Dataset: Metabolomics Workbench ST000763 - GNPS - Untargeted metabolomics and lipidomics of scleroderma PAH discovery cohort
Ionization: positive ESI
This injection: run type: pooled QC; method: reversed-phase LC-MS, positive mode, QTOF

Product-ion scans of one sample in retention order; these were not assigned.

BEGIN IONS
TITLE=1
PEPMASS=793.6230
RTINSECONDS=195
793.6260 64
408.3086 100
391.2865 3
362.3033 15
294.1684 3
266.1742 13
250.1782 32
222.1833 4
221.1751 37
220.1669 4
END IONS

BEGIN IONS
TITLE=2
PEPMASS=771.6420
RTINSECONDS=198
771.6424 100
769.1041 3
753.5266 9
736.4655 2
711.4298 8
711.3902 3
711.3496 12
709.4822 3
667.3631 4
667.3493 6
413.2621 30
386.3128 6
244.1903 40
228.1958 17
227.1641 7
211.1720 3
211.1650 7
209.1525 5
208.1738 4
193.1568 5
184.0737 11
181.1600 5
175.1465 10
173.1338 11
163.1474 7
133.0959 3
95.0870 4
81.0718 3
END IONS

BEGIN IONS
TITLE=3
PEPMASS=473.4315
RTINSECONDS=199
473.4294 77
414.2719 8
413.2660 100
353.2280 3
88.1132 78
END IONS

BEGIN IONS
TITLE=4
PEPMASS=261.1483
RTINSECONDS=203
261.1449 32
244.1929 5
220.0787 9
219.1208 9
201.0589 22
201.0139 4
200.0236 9
160.0382 35
160.0016 43
159.0337 42
158.9975 23
141.0378 11
141.0033 20
140.0019 24
99.9828 8
99.9726 9
98.9750 100
88.1098 6
54.9925 7
END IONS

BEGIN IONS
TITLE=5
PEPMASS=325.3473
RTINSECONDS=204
308.2576 28
308.1818 6
308.1534 16
307.2150 8
280.0952 12
266.1791 11
266.1440 20
247.2416 8
242.1793 51
242.1443 10
238.1627 5
238.1494 18
226.1757 18
224.1035 7
223.1078 26
208.1684 72
197.0822 9
196.1391 11
182.0130 7
180.1732 32
127.0866 5
111.1208 5
101.1055 6
95.0834 5
88.1135 100
84.0852 11
83.0997 10
57.0796 5
END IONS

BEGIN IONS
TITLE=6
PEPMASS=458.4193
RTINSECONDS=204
458.4232 100
441.3349 20
423.3804 26
413.2428 17
398.2990 38
397.2867 10
395.4041 5
395.3802 7
346.9413 9
317.2743 4
286.1685 4
285.1613 6
173.0407 6
155.0286 6
88.1143 89
59.0667 3
END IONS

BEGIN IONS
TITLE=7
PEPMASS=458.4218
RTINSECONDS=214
458.4179 99
441.3939 7
441.3661 5
441.3305 5
423.3578 8
409.3474 6
398.2977 45
398.1829 6
398.0300 6
397.3011 10
397.2811 12
363.3100 5
286.1831 12
281.2487 4
173.0494 4
173.0381 3
88.1128 100
59.0612 5
END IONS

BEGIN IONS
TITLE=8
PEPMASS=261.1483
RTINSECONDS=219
244.1986 4
244.1214 11
220.1019 20
220.0517 4
219.1231 10
219.0792 4
201.0983 12
201.0627 23
201.0356 3
201.0196 3
200.0600 12
185.0965 7
178.0655 4
177.0725 4
160.0363 26
160.0026 10
159.0328 59
158.9926 8
141.0430 15
141.0053 28
140.0007 24
99.9784 26
98.9761 100
88.1132 4
54.9879 12
END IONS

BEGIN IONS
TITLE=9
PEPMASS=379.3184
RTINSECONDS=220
379.3187 100
337.2206 5
319.2057 2
319.1607 5
319.0103 2
305.2295 1
298.0169 2
296.1990 4
296.1602 10
295.2021 2
280.1011 4
278.1840 2
278.1427 2
275.0110 2
268.1882 2
258.9427 3
256.9975 3
236.1424 2
236.1359 3
214.9543 9
213.0855 2
198.9413 1
196.9466 2
195.0783 3
194.0939 2
154.9329 2
127.0861 3
84.0818 1
END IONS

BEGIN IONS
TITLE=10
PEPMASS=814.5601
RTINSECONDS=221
814.5543 100
811.9733 1
796.5461 21
794.0165 1
414.2685 2
413.2640 2
184.0731 14
END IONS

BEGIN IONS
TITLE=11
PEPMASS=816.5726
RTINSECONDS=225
816.5704 100
798.5577 16
716.4756 1
185.0751 1
184.0725 12
END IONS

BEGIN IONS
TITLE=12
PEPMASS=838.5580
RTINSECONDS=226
838.5566 100
820.5433 12
802.5308 1
779.4797 1
779.4581 1
740.4844 1
655.4937 2
184.0730 12
END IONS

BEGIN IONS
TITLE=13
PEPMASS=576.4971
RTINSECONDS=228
576.4946 81
559.4709 100
541.4584 15
523.4519 6
279.2317 30
END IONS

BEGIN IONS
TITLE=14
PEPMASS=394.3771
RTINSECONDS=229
394.3714 9
377.3344 76
352.2364 15
311.1338 15
282.1737 12
252.1259 7
195.1232 35
169.0354 11
168.0366 13
167.0293 14
152.0355 35
151.0288 100
150.0247 65
149.0224 53
127.0833 14
114.1324 7
113.1355 10
85.0677 4
84.0793 6
71.0885 16
59.0641 55
END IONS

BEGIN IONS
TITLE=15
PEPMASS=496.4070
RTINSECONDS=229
496.4077 22
479.4026 4
478.3958 27
478.3367 6
461.4079 3
461.3613 100
453.3227 4
446.3867 5
443.3572 11
419.3517 53
418.3898 9
414.2698 46
413.2611 6
363.2682 4
349.2517 3
335.2535 3
335.2230 5
313.2722 3
283.1937 3
283.1750 3
283.1659 3
265.1779 4
184.0741 12
153.0539 19
133.0855 3
END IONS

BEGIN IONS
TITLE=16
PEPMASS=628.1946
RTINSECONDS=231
628.1942 61
611.1696 6
593.1564 8
445.1208 29
429.0886 18
371.1015 100
355.0702 95
341.0186 21
297.0828 8
281.0514 20
266.9991 21
241.0734 3
223.0638 27
207.0323 7
END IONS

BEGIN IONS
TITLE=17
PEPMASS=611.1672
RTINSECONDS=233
593.1495 7
445.1212 30
429.0821 8
371.1005 97
356.0700 13
355.0702 100
341.0163 14
281.0507 10
268.0050 3
266.9970 23
223.0630 21
207.0332 7
END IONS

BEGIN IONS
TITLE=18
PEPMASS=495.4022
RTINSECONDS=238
477.3946 48
445.3701 5
413.2670 100
347.3297 3
301.1476 3
END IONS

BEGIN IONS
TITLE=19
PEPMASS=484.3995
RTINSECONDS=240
484.4024 100
467.3995 9
467.3666 2
449.4166 15
449.4025 4
449.3819 6
425.3594 37
411.2677 6
341.3351 6
323.3069 7
88.1108 12
85.0305 21
END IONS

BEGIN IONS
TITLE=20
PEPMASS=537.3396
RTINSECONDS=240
537.3452 100
504.1021 5
477.3127 5
442.1645 2
375.2821 4
367.2069 2
356.0640 2
282.0604 4
281.0518 1
225.1075 2
147.0532 1
88.1154 1
81.0707 1
59.0625 5
END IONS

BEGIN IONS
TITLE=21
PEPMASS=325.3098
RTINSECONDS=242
308.2629 35
308.1472 6
307.2963 6
283.1855 6
269.2568 12
266.1519 7
265.1514 9
242.1838 5
238.1577 18
226.1855 7
224.1824 15
223.1064 13
213.1923 6
208.1706 43
204.9459 6
199.1685 8
198.1604 15
198.1300 7
196.1440 7
182.1361 7
181.0640 8
180.1865 6
180.1721 7
127.0900 6
111.0830 5
88.1133 100
84.0823 17
59.0523 5
END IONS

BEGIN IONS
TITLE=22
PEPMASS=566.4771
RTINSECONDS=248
566.4747 100
479.3735 4
419.3534 1
369.3517 40
88.1132 34
END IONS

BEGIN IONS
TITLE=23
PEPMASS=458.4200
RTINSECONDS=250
458.4188 100
441.3358 4
423.3831 4
423.3383 4
398.3021 26
397.2975 3
391.3538 14
174.0407 3
88.1131 84
88.0787 5
END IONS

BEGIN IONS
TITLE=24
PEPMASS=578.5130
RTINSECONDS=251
578.5079 45
561.4844 100
543.4760 25
525.4670 7
280.2343 4
279.2321 5
END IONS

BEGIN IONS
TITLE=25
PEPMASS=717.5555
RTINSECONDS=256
717.5564 100
700.5597 1
700.5236 1
699.5435 7
657.4316 3
640.4825 1
621.4102 1
610.2812 1
601.4346 1
534.4362 1
463.3272 18
327.2605 1
184.0731 31
END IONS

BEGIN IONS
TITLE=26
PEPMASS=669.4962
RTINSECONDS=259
669.4900 100
610.4190 26
609.4197 1
486.4261 18
413.2657 1
146.9806 1
END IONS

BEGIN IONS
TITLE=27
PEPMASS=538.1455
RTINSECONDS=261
538.1448 38
521.1177 44
503.1069 11
299.0623 17
297.0830 12
281.0511 97
223.0633 100
207.0322 51
191.0008 3
END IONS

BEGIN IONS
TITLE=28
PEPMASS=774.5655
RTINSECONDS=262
774.5558 100
756.5516 44
184.0726 15
END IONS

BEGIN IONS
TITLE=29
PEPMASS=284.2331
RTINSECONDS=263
284.2373 77
267.1900 7
267.1767 7
267.1536 7
267.1340 10
249.1551 6
242.1868 6
239.1486 49
239.1329 9
225.1233 9
225.0872 3
201.1596 43
199.1810 17
197.1408 23
183.1078 11
182.0873 8
155.0778 5
141.1091 12
114.9635 13
102.9723 12
88.1134 100
84.0796 6
END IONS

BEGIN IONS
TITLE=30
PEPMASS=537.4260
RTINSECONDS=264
537.4261 100
477.3727 1
477.2108 3
416.0210 2
325.9754 1
282.0437 1
103.1349 1
102.1334 2
101.1117 1
88.1090 3
85.0290 2
59.0623 12
END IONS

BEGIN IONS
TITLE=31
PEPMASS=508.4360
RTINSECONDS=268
491.4298 100
445.3676 10
427.3762 5
338.3423 13
239.1606 15
118.1235 12
88.1094 24
74.0991 34
END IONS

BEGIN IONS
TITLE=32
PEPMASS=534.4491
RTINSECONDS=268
517.4227 9
517.4131 15
517.3248 15
516.2435 6
499.2042 6
474.2463 16
439.1271 9
439.1073 6
435.3451 100
427.0911 8
411.0939 6
397.0527 30
376.2858 21
357.0715 21
291.1997 5
269.0056 7
197.1307 15
144.1151 5
143.1552 13
143.1201 8
143.1140 9
100.1137 36
88.1113 4
END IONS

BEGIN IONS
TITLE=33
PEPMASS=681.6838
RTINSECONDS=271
681.6845 31
664.4505 7
621.4365 8
621.4050 11
344.3504 100
END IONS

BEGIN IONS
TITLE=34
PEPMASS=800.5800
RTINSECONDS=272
800.5740 100
782.5669 47
641.5025 2
393.2876 2
392.2830 4
391.2852 3
184.0728 17
149.0220 1
END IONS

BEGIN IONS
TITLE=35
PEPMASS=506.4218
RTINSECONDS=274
506.4174 100
471.3766 4
471.2333 1
461.3716 2
446.3718 5
428.3627 4
418.3723 4
322.1579 2
116.1440 5
116.1070 2
115.0847 2
102.1298 3
88.1135 47
END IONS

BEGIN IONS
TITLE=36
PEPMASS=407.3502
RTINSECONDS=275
407.3520 100
389.3535 3
389.3312 3
371.3309 3
282.1459 3
221.1315 1
141.0551 22
137.0976 2
84.0862 3
END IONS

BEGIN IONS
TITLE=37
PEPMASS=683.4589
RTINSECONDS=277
624.4373 100
623.4239 7
623.3239 4
623.3109 4
601.4222 4
500.4458 66
460.4485 4
59.0629 6
END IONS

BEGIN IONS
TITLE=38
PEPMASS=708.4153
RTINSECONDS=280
708.4145 100
88.1134 18
END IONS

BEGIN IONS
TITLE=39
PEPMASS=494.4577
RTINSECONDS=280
494.4594 13
477.3597 10
477.3120 7
459.2672 13
421.2460 6
407.3521 100
393.2881 12
253.0556 10
104.1366 8
104.1086 24
104.0692 12
103.1391 5
103.1293 17
102.1292 69
89.1182 6
88.1121 51
END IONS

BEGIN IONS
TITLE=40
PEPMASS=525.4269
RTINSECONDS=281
465.3283 42
184.0734 13
89.1176 9
59.0636 100
END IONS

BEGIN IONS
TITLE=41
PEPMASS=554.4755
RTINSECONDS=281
554.4777 100
519.4792 19
501.4723 10
501.4527 10
465.3222 5
413.2601 4
379.3652 4
373.1219 6
371.0991 6
185.0225 4
88.1122 36
END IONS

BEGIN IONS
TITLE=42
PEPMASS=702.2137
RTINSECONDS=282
702.2103 100
685.1844 4
667.1741 21
651.1438 3
519.1381 5
503.1075 3
463.1295 3
445.1190 62
429.0879 64
371.1006 86
355.0691 88
341.0171 39
315.0921 4
297.0823 15
281.0511 26
266.9984 17
223.0630 22
207.0322 6
END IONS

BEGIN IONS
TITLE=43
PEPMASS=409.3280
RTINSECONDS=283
409.3304 24
392.2881 88
379.2611 6
293.2118 4
280.1720 7
280.1540 5
279.1922 5
279.1657 5
179.1042 4
168.0429 11
167.0332 14
150.0266 63
149.0237 100
71.0862 6
END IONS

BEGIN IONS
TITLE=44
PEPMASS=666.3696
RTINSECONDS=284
666.3668 100
625.4255 8
621.3093 86
603.4365 6
565.2515 3
509.1705 12
369.3551 3
END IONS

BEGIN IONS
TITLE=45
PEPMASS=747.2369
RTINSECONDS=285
747.2377 100
687.1290 1
655.1141 2
631.1675 2
185.0700 1
184.0743 7
60.0657 1
59.0628 8
END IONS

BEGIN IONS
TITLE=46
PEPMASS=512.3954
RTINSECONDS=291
495.3683 53
477.3540 19
467.3620 6
449.3670 29
435.3482 100
421.3697 43
419.3581 8
417.3392 27
409.3242 13
407.3482 59
403.3644 7
399.3313 16
391.3667 16
391.3461 7
389.3407 17
379.3625 8
375.3261 49
373.3374 19
363.3298 8
335.3340 7
327.2017 25
203.1136 7
177.1073 8
165.0866 11
141.0539 7
133.0851 7
125.0611 14
89.0620 7
END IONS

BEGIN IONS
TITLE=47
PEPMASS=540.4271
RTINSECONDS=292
540.4270 100
523.4767 6
523.4234 3
523.3927 2
523.3701 2
523.1248 1
522.4236 2
505.4196 10
505.3755 2
496.2904 2
495.3719 6
487.4507 1
453.3384 3
435.3412 1
419.3418 5
417.3479 3
409.3300 2
391.3275 2
372.9711 1
327.1867 2
299.0657 2
263.1639 2
149.0234 1
133.0876 4
102.1264 1
88.1155 6
81.0760 1
59.0698 1
END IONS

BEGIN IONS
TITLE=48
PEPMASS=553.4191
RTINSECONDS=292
553.4202 100
536.3965 2
518.4608 2
517.4698 2
500.4511 3
493.2549 3
493.2248 3
489.4596 2
419.3513 1
287.1152 1
163.1205 1
89.1175 1
88.1139 2
59.0637 16
END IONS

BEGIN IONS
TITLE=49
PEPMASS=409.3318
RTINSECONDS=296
409.3278 47
392.2864 94
391.3551 5
373.2994 4
348.9887 5
335.2408 3
280.1644 11
279.1633 3
251.1705 4
205.1190 6
193.1203 3
181.0843 5
168.0358 5
167.0320 16
165.0901 11
151.0815 4
150.0263 59
149.0228 100
121.0295 3
113.1369 4
71.0881 5
57.0750 5
END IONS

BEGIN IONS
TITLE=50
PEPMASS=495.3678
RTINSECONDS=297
495.3690 50
435.3589 6
435.3393 8
421.3631 4
419.3559 63
417.3380 9
413.2664 100
391.3470 11
381.3284 6
379.3709 7
379.3527 7
363.2926 4
301.1438 6
165.0922 4
153.0548 5
125.0591 7
102.1277 4
END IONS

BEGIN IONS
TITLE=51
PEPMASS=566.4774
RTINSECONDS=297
566.4830 100
549.4805 15
548.3439 7
531.5168 7
503.3723 14
479.3093 7
431.3538 10
425.4024 59
278.2474 5
181.1013 8
176.1310 4
175.1406 2
173.1309 2
157.0988 8
104.0711 5
102.1315 2
102.1257 8
88.1139 35
END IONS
